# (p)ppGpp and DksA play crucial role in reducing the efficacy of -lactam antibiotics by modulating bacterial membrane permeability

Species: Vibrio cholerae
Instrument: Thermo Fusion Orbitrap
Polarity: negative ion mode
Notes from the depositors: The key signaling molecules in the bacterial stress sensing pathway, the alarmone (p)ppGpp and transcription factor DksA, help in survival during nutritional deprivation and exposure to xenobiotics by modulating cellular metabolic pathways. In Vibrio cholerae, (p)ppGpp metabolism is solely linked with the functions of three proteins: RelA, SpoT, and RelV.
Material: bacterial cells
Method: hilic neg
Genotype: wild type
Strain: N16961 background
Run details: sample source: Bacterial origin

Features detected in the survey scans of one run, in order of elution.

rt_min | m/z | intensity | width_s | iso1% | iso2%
3.13 | 435.1523 | 8.7e3 | 18 | - | -
3.13 | 385.3074 | 8.5e3 | 14 | - | -
3.13 | 609.0873 | 8.4e3 | 35 | - | -
3.13 | 645.0640 | 7.7e3 | 34 | - | -
3.13 | 685.0169 | 6.4e3 | 14 | - | -
3.13 | 269.0811 | 5.3e3 | 9 | - | -
3.13 | 139.0011 | 5.1e3 | 16 | - | -
3.16 | 423.0562 | 4.2e4 | 18 | 17 | -
3.16 | 496.9889 | 2.5e4 | 20 | - | -
3.16 | 459.0331 | 1.5e4 | 16 | - | -
3.16 | 117.0034 | 1.5e4 | 20 | - | -
3.16 | 252.9524 | 1.5e4 | 20 | - | -
3.16 | 534.9627 | 1.1e4 | 20 | - | -
3.16 | 214.9964 | 1.1e4 | 20 | - | -
3.16 | 117.0339 | 1.0e4 | 20 | - | -
3.16 | 498.9862 | 1.0e4 | 20 | - | -
3.16 | 400.9620 | 7.9e3 | 41 | - | -
3.19 | 306.8354 | 9.6e3 | 16 | - | -
3.19 | 139.9754 | 8.3e3 | 147 | - | -
3.19 | 116.6832 | 8.2e3 | 7 | - | -
3.19 | 481.0149 | 7.8e3 | 11 | - | -
3.19 | 534.9447 | 7.2e3 | 16 | - | -
3.19 | 646.8513 | 7.1e3 | 16 | - | -
3.19 | 600.7779 | 6.5e3 | 39 | - | -
3.19 | 412.7499 | 5.5e3 | 18 | - | -
3.22 | 174.9779 | 5.2e4 | 20 | - | -
3.22 | 217.9709 | 3.5e4 | 20 | - | -
3.22 | 230.9050 | 2.3e4 | 20 | - | -
3.22 | 376.7731 | 2.3e4 | 21 | - | -
3.22 | 460.8204 | 1.9e4 | 14 | - | -
3.22 | 338.8172 | 1.8e4 | 21 | - | -
3.22 | 384.8904 | 1.8e4 | 14 | - | -
3.22 | 212.9339 | 1.7e4 | 18 | - | -
3.22 | 117.0348 | 1.7e4 | 14 | - | -
3.22 | 264.8847 | 1.7e4 | 21 | - | -
3.22 | 570.9215 | 1.6e4 | 18 | - | -
3.22 | 266.8818 | 1.4e4 | 20 | - | -
3.22 | 288.8638 | 1.4e4 | 18 | - | -
3.22 | 362.7963 | 1.4e4 | 18 | - | -
3.22 | 200.9807 | 1.0e4 | 18 | - | -
3.22 | 534.7533 | 1.0e4 | 12 | - | -
3.22 | 422.8645 | 1.0e4 | 11 | - | -
3.22 | 368.9164 | 1.0e4 | 12 | - | -
3.22 | 386.8880 | 9.6e3 | 14 | - | -
3.22 | 512.6588 | 8.2e3 | 18 | - | -
3.22 | 444.8465 | 7.7e3 | 11 | - | -
3.22 | 610.6833 | 7.1e3 | 9 | - | -
3.22 | 407.0823 | 7.1e3 | 16 | - | -
3.22 | 248.9107 | 6.6e3 | 12 | - | -
3.22 | 199.0224 | 6.5e3 | 12 | - | -
3.22 | 579.0386 | 6.1e3 | 11 | - | -
3.22 | 608.6859 | 5.1e3 | 11 | - | -
3.22 | 461.0302 | 4.9e3 | 14 | - | -
3.24 | 302.8405 | 4.8e4 | 20 | - | -
3.24 | 277.8610 | 4.2e4 | 14 | - | -
3.24 | 238.9367 | 4.0e4 | 18 | - | -
3.24 | 304.8378 | 3.3e4 | 20 | - | -
3.24 | 216.9446 | 2.8e4 | 18 | - | -
3.24 | 346.9345 | 2.8e4 | 14 | - | -
3.24 | 201.9969 | 2.5e4 | 23 | - | -
3.24 | 340.8144 | 2.1e4 | 20 | - | -
3.24 | 458.8230 | 2.1e4 | 12 | - | -
3.24 | 348.9138 | 1.8e4 | 14 | - | -
3.24 | 176.9749 | 1.8e4 | 20 | - | -
3.24 | 454.7003 | 1.7e4 | 20 | - | -
3.24 | 241.8842 | 1.4e4 | 12 | - | -
3.24 | 572.9185 | 1.3e4 | 20 | - | -
3.24 | 281.8551 | 1.2e4 | 11 | - | -
3.24 | 496.7790 | 1.2e4 | 12 | - | -
3.24 | 348.9320 | 1.2e4 | 12 | - | -
3.24 | 526.6356 | 1.2e4 | 21 | - | -
3.24 | 332.9399 | 1.0e4 | 12 | - | -
3.24 | 442.8491 | 1.0e4 | 11 | - | -
3.24 | 222.9627 | 9.7e3 | 18 | - | -
3.24 | 498.7765 | 9.6e3 | 14 | - | -
3.24 | 438.7263 | 8.4e3 | 18 | - | -
3.24 | 330.9607 | 8.2e3 | 7 | - | -
3.24 | 243.8813 | 8.0e3 | 12 | - | -
3.24 | 422.8464 | 8.0e3 | 12 | - | -
3.24 | 322.8981 | 7.7e3 | 11 | - | -
3.24 | 336.9138 | 7.1e3 | 12 | - | -
3.24 | 644.8541 | 6.3e3 | 20 | - | -
3.24 | 294.9840 | 6.2e3 | 9 | - | -
3.24 | 480.8050 | 6.1e3 | 9 | - | -
3.24 | 364.7938 | 5.6e3 | 18 | - | -
3.24 | 185.0068 | 5.2e3 | 9 | - | -
3.24 | 518.7789 | 5.1e3 | 12 | - | -
3.27 | 279.8580 | 3.9e4 | 14 | - | -
3.27 | 378.7704 | 2.5e4 | 20 | - | -
3.27 | 310.9579 | 2.4e4 | 14 | - | -
3.27 | 286.8666 | 1.9e4 | 20 | - | -
3.27 | 532.9653 | 1.3e4 | 18 | - | -
3.27 | 312.8694 | 1.3e4 | 18 | - | -
3.27 | 380.7678 | 1.1e4 | 25 | - | -
3.27 | 420.8672 | 1.1e4 | 14 | - | -
3.27 | 434.7317 | 9.2e3 | 23 | - | -
3.27 | 214.9310 | 8.3e3 | 14 | - | -
3.27 | 524.6382 | 8.1e3 | 21 | - | -
3.27 | 201.8021 | 7.9e3 | 46 | - | -
3.27 | 117.0072 | 7.4e3 | 16 | - | -
3.27 | 536.7503 | 7.3e3 | 7 | - | -
3.27 | 532.7557 | 6.9e3 | 14 | - | -
3.27 | 236.9784 | 6.6e3 | 11 | - | -
3.27 | 199.9419 | 5.5e3 | 12 | - | -
3.27 | 416.7445 | 5.1e3 | 20 | - | -
3.27 | 322.8433 | 4.8e3 | 12 | - | -
3.30 | 452.7029 | 2.0e4 | 20 | - | -
3.30 | 235.9187 | 1.6e4 | 14 | - | -
3.30 | 254.0802 | 1.6e4 | 9 | - | -
3.30 | 414.7471 | 9.2e3 | 21 | - | -
3.30 | 342.8117 | 9.1e3 | 20 | - | -
3.30 | 508.6644 | 7.3e3 | 11 | - | -
3.30 | 602.5655 | 6.4e3 | 16 | - | -
3.30 | 314.8669 | 6.2e3 | 18 | - | -
3.30 | 530.6302 | 6.1e3 | 16 | - | -
3.30 | 240.9348 | 6.0e3 | 14 | - | -
3.30 | 296.8954 | 5.7e3 | 16 | - | -
3.30 | 554.9477 | 5.5e3 | 18 | - | -
3.30 | 326.8850 | 5.0e3 | 14 | - | -
3.33 | 160.0614 | 2.2e4 | 9 | - | -
3.33 | 450.7057 | 1.3e4 | 20 | - | -
3.33 | 436.7289 | 1.3e4 | 21 | - | -
3.33 | 360.7992 | 1.2e4 | 21 | - | -
3.33 | 528.6329 | 1.0e4 | 25 | - | -
3.33 | 461.0123 | 9.7e3 | 14 | - | -
3.33 | 380.8893 | 8.5e3 | 138 | - | -
3.33 | 103.0399 | 7.1e3 | 9 | - | -
3.33 | 586.5915 | 6.6e3 | 14 | - | -
3.33 | 456.6977 | 6.4e3 | 16 | - | -
3.33 | 600.5686 | 6.0e3 | 20 | - | -
3.33 | 324.8404 | 5.7e3 | 12 | - | -
3.36 | 338.9528 | 9.5e3 | 58 | - | -
3.36 | 510.6615 | 9.1e3 | 23 | - | -
3.36 | 187.1088 | 5.5e3 | 7 | - | -
3.39 | 357.2146 | 8.5e3 | 11 | - | -
3.39 | 692.3778 | 5.2e3 | 12 | - | -
3.39 | 156.0665 | 5.0e3 | 34 | - | -
3.39 | 136.8630 | 4.8e3 | 32 | - | -
3.42 | 472.8974 | 8.1e3 | 37 | - | -
3.42 | 548.8273 | 7.7e3 | 35 | - | -
3.42 | 712.6665 | 6.5e3 | 23 | - | -
3.42 | 310.8982 | 5.8e3 | 11 | - | -
3.45 | 268.7933 | 8.8e3 | 121 | - | -
3.45 | 622.7600 | 6.4e3 | 18 | - | -
3.45 | 385.0095 | 6.0e3 | 21 | - | -
3.45 | 514.9133 | 5.4e3 | 16 | - | -
3.45 | 124.0402 | 4.9e3 | 37 | - | -
3.48 | 490.8687 | 2.7e4 | 43 | - | -
3.48 | 562.8041 | 1.1e4 | 27 | - | -
3.48 | 344.0068 | 5.2e3 | 19 | - | -
3.48 | 415.9423 | 4.9e3 | 25 | - | -
3.51 | 488.8715 | 2.8e4 | 28 | - | -
3.51 | 482.5594 | 2.2e4 | 14 | - | -
3.51 | 378.9802 | 2.1e4 | 28 | - | -
3.51 | 318.7202 | 2.1e4 | 41 | - | -
3.51 | 274.0936 | 1.6e4 | 9 | - | -
3.51 | 221.0668 | 1.5e4 | 14 | - | -
3.51 | 304.0476 | 1.1e4 | 21 | - | -
3.51 | 162.8421 | 1.1e4 | 11 | - | -
3.51 | 566.7986 | 1.1e4 | 27 | - | -
3.51 | 404.6325 | 9.8e3 | 11 | - | -
3.51 | 526.8453 | 9.5e3 | 35 | - | -
3.51 | 676.7079 | 9.1e3 | 34 | - | -
3.51 | 616.4482 | 9.0e3 | 16 | - | -
3.51 | 690.3806 | 8.9e3 | 35 | - | -
3.51 | 397.0801 | 8.3e3 | 18 | - | -
3.51 | 244.7874 | 8.2e3 | 25 | - | -
3.51 | 640.7312 | 8.2e3 | 39 | - | -
3.51 | 688.3834 | 7.9e3 | 34 | - | -
3.51 | 468.5827 | 7.8e3 | 34 | - | -
3.51 | 538.5209 | 7.6e3 | 11 | - | -
3.51 | 554.4947 | 7.4e3 | 27 | - | -
3.51 | 186.8286 | 7.2e3 | 27 | - | -
3.51 | 542.5155 | 7.2e3 | 19 | - | -
3.51 | 704.3571 | 7.1e3 | 21 | - | -
3.51 | 320.7175 | 7.1e3 | 23 | - | -
3.51 | 182.0571 | 6.9e3 | 18 | - | -
3.51 | 685.0170 | 6.9e3 | 12 | - | -
3.51 | 380.9773 | 6.8e3 | 16 | - | -
3.51 | 572.1348 | 6.8e3 | 12 | - | -
3.51 | 658.7368 | 6.3e3 | 18 | - | -
3.51 | 269.0739 | 6.2e3 | 11 | - | -
3.51 | 166.8605 | 6.0e3 | 19 | - | -
3.51 | 300.7490 | 5.5e3 | 16 | - | -
3.51 | 261.8927 | 5.2e3 | 18 | - | -
3.51 | 127.0148 | 5.1e3 | 27 | - | -
3.51 | 338.6890 | 5.0e3 | 12 | - | -
3.54 | 376.9829 | 3.2e4 | 43 | - | -
3.54 | 416.9361 | 3.1e4 | 43 | - | -
3.54 | 196.0727 | 2.0e4 | 19 | - | -
3.54 | 492.8660 | 1.4e4 | 27 | - | -
3.54 | 474.8947 | 9.6e3 | 39 | - | -
3.54 | 353.0332 | 5.7e3 | 21 | - | -
3.54 | 508.9290 | 5.1e3 | 12 | - | -
3.57 | 564.8012 | 1.5e4 | 41 | - | -
3.57 | 449.0122 | 1.4e4 | 27 | - | -
3.57 | 349.0768 | 1.1e4 | 25 | - | -
3.57 | 368.0252 | 1.0e4 | 25 | - | -
3.57 | 434.9964 | 9.7e3 | 34 | - | -
3.57 | 418.9335 | 8.9e3 | 23 | - | -
